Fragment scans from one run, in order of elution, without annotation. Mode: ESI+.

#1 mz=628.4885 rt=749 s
262.2491 | 49; 264.2697 | 170; 265.2759 | 31; 266.2904 | 37; 269.2491 | 43; 318.7685 | 30; 347.2193 | 31; 361.0301 | 42; 560.5043 | 999; 560.6478 | 44; 560.6982 | 51; 561.5059 | 389; 562.5027 | 132; 597.3450 | 31

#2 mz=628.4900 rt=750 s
95.0864 | 70; 252.2690 | 32; 264.2712 | 163; 343.2122 | 40; 352.3112 | 34; 362.1735 | 48; 425.2589 | 35; 560.5026 | 999; 560.6669 | 37; 561.5020 | 327; 561.6021 | 34; 562.5078 | 53; 569.3528 | 37

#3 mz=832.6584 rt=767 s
146.9834 | 86; 184.0739 | 290; 203.1789 | 81; 283.2786 | 101; 361.2752 | 131; 362.2811 | 79; 493.3607 | 98; 516.3776 | 84; 629.5517 | 90; 649.5152 | 91; 651.5222 | 175; 768.5856 | 135; 769.5105 | 115; 773.4995 | 116; 775.5306 | 341; 828.6703 | 105; 830.5624 | 94; 832.6639 | 999

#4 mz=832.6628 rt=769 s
146.9841 | 120; 159.1130 | 63; 184.0723 | 340; 203.9496 | 55; 225.2331 | 64; 469.2104 | 57; 649.5114 | 88; 651.5198 | 72; 652.5302 | 80; 652.6112 | 63; 653.5524 | 107; 712.5380 | 61; 771.4863 | 87; 772.4939 | 59; 775.5223 | 191; 776.5710 | 125; 830.5575 | 85; 832.6628 | 999

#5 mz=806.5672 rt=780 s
146.9824 | 999; 164.9942 | 113; 184.0721 | 816; 185.0779 | 147; 601.5159 | 134; 603.5328 | 226; 623.5004 | 507; 624.5033 | 180; 625.5140 | 638; 626.5195 | 178; 627.5306 | 273; 747.4907 | 349; 748.4932 | 211; 749.5073 | 656; 750.5179 | 153; 751.5275 | 445; 803.6605 | 117; 806.5601 | 705

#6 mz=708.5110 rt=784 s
125.0000 | 29; 184.0735 | 999; 185.0729 | 87; 187.0672 | 27; 358.0331 | 27; 439.2046 | 36; 495.2661 | 206; 496.2675 | 84; 551.3290 | 407; 552.3282 | 79; 607.3906 | 306; 608.3900 | 112; 609.3906 | 42; 663.4549 | 310; 664.4541 | 182; 665.4675 | 70; 705.5955 | 31; 708.5073 | 26

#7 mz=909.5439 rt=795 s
124.0867 | 88; 184.0720 | 324; 247.1644 | 101; 283.0185 | 999; 284.0208 | 49; 286.9901 | 73; 341.3051 | 42; 627.5340 | 114; 628.5359 | 187; 629.5399 | 192; 630.5511 | 64; 631.5604 | 52; 632.5675 | 39; 649.5156 | 134; 650.5206 | 59; 651.5214 | 43; 907.5239 | 182; 909.5402 | 522

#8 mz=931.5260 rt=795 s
146.9762 | 79; 151.1546 | 72; 184.0726 | 319; 184.2307 | 75; 229.1924 | 73; 283.0201 | 127; 286.9893 | 382; 287.9972 | 95; 421.2611 | 80; 579.5330 | 73; 652.5371 | 139; 653.5422 | 249; 655.5662 | 171; 768.5741 | 94; 842.5588 | 77; 927.5371 | 76; 929.4933 | 96; 931.5271 | 999

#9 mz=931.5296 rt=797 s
184.0734 | 824; 226.9472 | 98; 286.9920 | 374; 305.0035 | 118; 311.2494 | 83; 324.9950 | 178; 652.5193 | 94; 653.5458 | 170; 654.5500 | 185; 655.5535 | 186; 656.5706 | 187; 675.5422 | 109; 725.4858 | 91; 742.5623 | 138; 747.4307 | 101; 870.6327 | 103; 929.7084 | 116; 931.5295 | 999

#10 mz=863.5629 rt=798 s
147.1175 | 50; 184.0728 | 457; 207.9956 | 128; 244.9986 | 58; 283.0199 | 127; 341.3011 | 92; 520.5169 | 65; 601.5255 | 241; 601.6429 | 55; 602.5253 | 76; 603.5334 | 999; 604.5378 | 408; 605.5475 | 788; 606.5520 | 322; 649.8040 | 54; 746.5996 | 66; 860.6204 | 54; 861.6157 | 63

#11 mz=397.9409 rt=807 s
110.0719 | 999; 111.0756 | 146; 114.0575 | 143; 120.0805 | 686; 121.0814 | 141; 155.0897 | 145; 225.1000 | 274; 226.9420 | 121; 231.1206 | 351; 239.1150 | 371; 256.0071 | 141; 267.1098 | 317; 283.1389 | 152; 295.1917 | 130; 321.1609 | 126; 379.1928 | 153; 379.2502 | 143; 381.1812 | 145

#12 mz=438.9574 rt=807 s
110.0711 | 999; 120.0820 | 600; 136.0737 | 606; 137.0810 | 152; 147.0433 | 205; 165.0548 | 927; 182.0822 | 433; 231.1207 | 144; 239.1133 | 346; 241.9753 | 157; 267.1098 | 319; 327.6616 | 156; 361.1666 | 156; 379.1727 | 200; 384.1869 | 199; 393.8478 | 184; 395.2325 | 152; 433.2086 | 279

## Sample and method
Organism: Homo sapiens
Instrument: maXis
Preparation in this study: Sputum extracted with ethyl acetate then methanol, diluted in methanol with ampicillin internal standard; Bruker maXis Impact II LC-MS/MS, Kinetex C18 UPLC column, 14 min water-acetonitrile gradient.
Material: sputum
Method: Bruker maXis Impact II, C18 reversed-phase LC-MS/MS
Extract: ethyl acetate and methanol
Clinical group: cystic fibrosis
Dataset: Longitudinal CF Sputum Samples
